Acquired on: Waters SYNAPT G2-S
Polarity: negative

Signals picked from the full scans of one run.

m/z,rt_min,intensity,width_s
439.1966,7.77,3.0e5,17
360.1791,7.77,2.4e5,13
440.2038,7.77,2.3e5,21
269.0475,7.77,1.6e5,19
477.0289,7.77,8.0e4,13
394.0406,7.80,2.2e5,25
405.0481,7.80,1.6e5,38
319.1805,7.84,5.2e5,23
633.0842,7.84,2.2e5,10
487.1946,7.87,4.9e5,6
617.1087,7.87,3.7e5,10
391.1685,7.87,2.5e5,13
351.0424,7.87,1.1e5,30
318.1287,7.87,9.4e4,17
570.0944,7.87,8.8e4,21
457.1749,7.87,7.0e4,19
217.1304,7.91,1.3e5,16
355.1207,7.94,5.0e5,19
122.0364,7.94,2.7e5,23
275.0019,7.94,1.8e5,11
151.1103,7.94,8.3e4,25
435.1196,7.94,7.4e4,14
197.0625,7.94,4.4e4,11
516.9899,7.97,4.5e5,13
518.9913,7.97,2.2e5,19
807.1156,7.97,2.1e5,17
293.1049,7.97,1.6e5,19
382.9189,7.97,1.6e5,19
215.0376,7.97,1.4e5,27
531.1485,7.97,8.7e4,25
223.0044,7.97,8.3e4,17
370.0976,7.97,7.0e4,15
297.9619,7.97,5.6e4,13
225.0052,7.97,4.5e4,8
477.2096,8.01,3.5e5,17
369.0990,8.01,3.3e5,21
314.9813,8.01,1.1e5,21
823.0934,8.01,8.5e4,19
253.1405,8.01,7.3e4,17
295.1388,8.01,6.8e4,9
